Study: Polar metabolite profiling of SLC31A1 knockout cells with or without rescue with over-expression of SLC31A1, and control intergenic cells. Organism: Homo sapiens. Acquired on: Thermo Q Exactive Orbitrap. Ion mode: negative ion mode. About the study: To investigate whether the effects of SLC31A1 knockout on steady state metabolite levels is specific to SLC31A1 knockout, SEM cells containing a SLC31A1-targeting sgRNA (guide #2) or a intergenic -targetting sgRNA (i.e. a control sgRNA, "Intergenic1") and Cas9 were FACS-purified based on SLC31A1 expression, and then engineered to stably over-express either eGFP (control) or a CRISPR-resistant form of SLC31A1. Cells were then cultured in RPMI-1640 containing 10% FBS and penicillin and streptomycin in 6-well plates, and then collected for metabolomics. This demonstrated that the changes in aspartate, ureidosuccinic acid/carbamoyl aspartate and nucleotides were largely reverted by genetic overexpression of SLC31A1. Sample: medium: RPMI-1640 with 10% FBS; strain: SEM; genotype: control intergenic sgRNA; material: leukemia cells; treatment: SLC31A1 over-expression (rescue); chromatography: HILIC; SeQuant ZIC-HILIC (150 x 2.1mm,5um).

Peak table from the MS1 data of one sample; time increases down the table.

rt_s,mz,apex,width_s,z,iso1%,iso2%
171,128.009,1.2e6,14,-,-,-
171,148.988,9.5e5,19,-,-,-
171,133.994,8.0e5,51,-,-,-
171,223.980,6.3e5,46,-,-,-
171,194.005,4.7e5,21,-,-,-
171,87.009,3.1e5,26,-,-,-
171,522.854,2.8e5,24,-,-,-
171,794.554,2.7e5,18,-,-,-
171,120.994,2.6e5,8,-,-,-
173,172.958,2.1e6,8,-,-,-
173,192.067,1.2e6,39,-,-,-
173,179.992,1.1e6,74,-,-,-
173,232.924,9.8e5,5,-,-,-
173,179.989,9.3e5,38,-,-,-
173,549.952,8.6e5,23,-,-,-
173,192.998,7.0e5,14,-,-,-
173,105.019,6.3e5,14,-,-,-
173,222.973,6.2e5,19,-,-,-
173,173.018,5.3e5,56,-,-,-
173,154.947,5.0e5,11,-,-,-
173,151.001,3.8e5,16,-,-,-
173,130.041,3.7e5,11,-,-,-
173,370.868,3.7e5,5,-,-,-
173,145.052,3.7e5,8,-,-,-
173,157.052,3.6e5,6,-,-,-
173,306.967,3.6e5,18,-,-,-
173,292.891,2.9e5,5,-,-,-
173,149.003,2.8e5,11,-,-,-
173,118.041,2.7e5,6,-,-,-
173,136.052,2.7e5,14,-,-,-
173,310.902,2.7e5,6,-,-,-
174,165.997,1.7e6,81,-,-,-
174,179.000,1.3e6,13,-,-,-
174,115.040,7.0e5,21,-,-,-
174,96.977,6.5e5,8,-,-,-
174,222.993,5.6e5,18,-,-,-
174,96.999,4.6e5,53,-,-,-
174,222.991,3.6e5,8,-,-,-
174,170.991,3.6e5,11,-,-,-
174,178.928,3.6e5,10,-,-,-
174,97.983,2.8e5,38,-,-,-
176,139.007,1.5e6,11,-,-,-
176,469.957,7.9e5,38,-,-,-
176,322.907,6.2e5,47,1,17,-
176,135.002,4.9e5,59,-,-,-
176,78.011,3.0e5,22,-,-,-
176,222.015,2.6e5,7,-,-,-
178,101.061,1.3e6,29,-,-,-
178,194.007,4.5e5,16,-,-,-
178,586.983,3.0e5,4,-,-,-
178,224.020,2.8e5,10,-,-,-
179,149.001,8.0e5,10,-,-,-
179,148.988,7.2e5,10,-,-,-
179,193.017,5.3e5,16,-,-,-
179,196.007,4.3e5,59,-,-,-
179,99.009,3.7e5,13,-,-,-
179,188.986,3.1e5,8,-,-,-
179,95.014,2.8e5,27,-,-,-
179,198.954,2.6e5,11,-,-,-
181,122.995,1.7e6,72,-,-,-
181,151.998,1.2e6,75,-,-,-
181,137.036,8.2e5,83,-,-,-
181,491.885,6.1e5,37,-,-,-
181,222.973,5.7e5,5,-,-,-
181,81.046,4.4e5,13,-,-,-
181,348.978,2.9e5,14,2,68,-
181,452.968,2.8e5,6,-,-,-
181,219.969,2.8e5,42,-,-,-
182,123.056,8.7e5,37,-,-,-
182,178.051,8.3e5,26,-,-,-
182,96.977,6.9e5,5,-,-,-
182,742.953,6.3e5,18,-,-,-
182,148.023,6.3e5,66,-,-,-
182,178.929,3.2e5,22,-,-,-
182,170.991,3.1e5,18,-,-,-
182,195.011,3.0e5,32,-,-,-
182,111.020,2.9e5,16,-,-,-
182,222.967,2.7e5,11,-,-,-
182,143.071,2.6e5,14,-,-,-
184,490.882,3.3e6,48,-,-,-
184,407.002,1.1e6,22,-,-,-
184,121.041,8.7e5,27,-,-,-
184,232.925,8.1e5,4,-,-,-
184,383.057,4.6e5,3,-,-,-
184,346.980,3.1e5,18,-,-,-
184,399.052,3.0e5,4,-,-,-
184,370.973,2.9e5,6,-,-,-
186,154.963,3.0e6,10,-,-,-
187,397.947,6.0e5,22,-,-,-
187,371.017,2.7e5,18,-,-,-
187,492.877,7.6e5,42,1,22,-
187,442.932,5.6e5,13,1,15,-
187,311.915,4.2e5,8,-,-,-
187,322.878,2.8e5,6,-,-,-
187,105.936,2.7e5,13,-,-,-
189,123.010,8.5e5,6,-,-,-
189,96.977,6.9e5,6,-,-,-
189,415.007,5.2e5,16,1,20,-
189,350.045,5.2e5,26,-,-,-
189,195.041,4.8e5,22,-,-,-
189,151.001,3.7e5,21,-,-,-
189,149.991,3.5e5,54,-,-,-
189,169.098,3.1e5,30,-,-,-
190,132.057,3.4e6,6,-,-,-
190,145.052,2.8e6,6,-,-,-
190,171.067,2.7e6,6,-,-,-
190,121.052,2.5e6,6,-,-,-
190,232.924,2.5e6,4,-,-,-
190,131.036,2.4e6,6,-,-,-
190,163.062,2.2e6,5,-,-,-
190,209.002,2.2e6,50,-,-,-
190,109.041,2.0e6,11,-,-,-
190,383.057,1.7e6,3,-,-,-
190,178.985,1.7e6,30,-,-,-
190,130.041,1.7e6,5,-,-,-
190,190.054,1.6e6,30,-,-,-
190,399.052,1.4e6,3,-,-,-
190,133.052,1.3e6,5,-,-,-
190,154.947,1.2e6,5,-,-,-
190,422.068,1.1e6,4,-,-,-
190,134.036,1.1e6,8,-,-,-
190,179.989,1.0e6,26,-,-,-
190,108.021,1.0e6,6,-,-,-
190,440.079,9.5e5,5,-,-,-
190,148.988,8.9e5,10,-,-,-
190,120.057,8.8e5,10,-,-,-
190,155.986,8.2e5,6,-,-,-
190,192.999,7.5e5,34,-,-,-
190,82.041,7.3e5,11,-,-,-
190,345.041,7.3e5,8,-,-,-
190,95.025,7.3e5,14,-,-,-
190,139.051,6.8e5,16,-,-,-
190,292.891,6.5e5,8,-,-,-
190,151.051,6.4e5,13,-,-,-
190,426.063,6.1e5,3,-,-,-
190,370.869,5.8e5,3,-,-,-
190,91.030,5.6e5,19,-,-,-
190,80.012,5.4e5,85,-,-,-
190,228.089,5.3e5,8,-,-,-
190,193.000,5.2e5,6,-,-,-
190,413.067,5.1e5,3,-,-,-
190,237.089,5.1e5,4,-,-,-
190,225.089,5.0e5,4,-,-,-
190,135.056,4.7e5,8,-,-,-
190,92.026,4.7e5,8,-,-,-
190,417.062,4.7e5,5,-,-,-
190,385.036,4.7e5,4,-,-,-
190,401.068,4.6e5,4,-,-,-
190,149.045,4.6e5,10,-,-,-
190,387.053,4.0e5,6,-,-,-
190,241.084,3.9e5,4,-,-,-
190,88.004,3.9e5,30,-,-,-
190,297.153,3.7e5,4,-,-,-
190,114.936,3.7e5,16,-,-,-
190,122.968,3.6e5,10,-,-,-
190,255.100,3.6e5,5,-,-,-
190,434.068,3.1e5,4,-,-,-
190,121.998,2.8e5,8,-,-,-
190,424.000,2.8e5,5,-,-,-
190,431.079,2.7e5,6,-,-,-
190,454.094,2.7e5,4,-,-,-
190,384.052,2.7e5,8,-,-,-
192,174.997,5.6e5,61,-,-,-
192,194.006,4.0e5,6,-,-,-
194,179.001,1.1e6,6,-,-,-
194,222.971,7.7e5,54,-,-,-
194,149.000,7.5e5,19,-,-,-
194,193.017,4.9e5,13,-,-,-
194,222.993,4.5e5,6,-,-,-
194,130.931,4.3e5,21,-,-,-
195,232.925,1.4e6,6,-,-,-
195,383.057,1.2e6,5,-,-,-
195,100.986,9.8e5,101,-,-,-
195,354.053,8.1e5,16,-,-,-
195,422.068,7.3e5,5,-,-,-
195,96.977,6.7e5,8,-,-,-
195,297.153,6.2e5,5,-,-,-
195,399.053,6.0e5,5,-,-,-
195,458.943,5.5e5,24,-,-,-
195,124.052,4.8e5,13,-,-,-
195,198.041,3.7e5,8,-,-,-
195,199.982,3.6e5,19,-,-,-
195,262.974,3.5e5,46,-,-,-
195,194.006,3.4e5,8,-,-,-
195,417.063,3.1e5,3,-,-,-
195,303.019,2.9e5,6,-,-,-
197,135.986,1.3e6,13,-,-,-
197,111.056,5.7e5,14,-,-,-
197,480.891,4.7e5,27,-,-,-
197,105.021,3.9e5,8,-,-,-
197,112.999,3.1e5,8,-,-,-
198,124.994,2.1e6,10,-,-,-
198,176.039,3.0e5,6,-,-,-
198,750.544,2.8e5,10,-,-,-
200,216.933,1.1e6,33,-,-,-
200,105.976,3.2e5,16,-,-,-
200,847.589,3.1e5,11,-,-,-
202,107.036,2.7e6,6,-,-,-
202,151.963,2.5e6,40,-,-,-
202,383.057,1.6e6,8,-,-,-
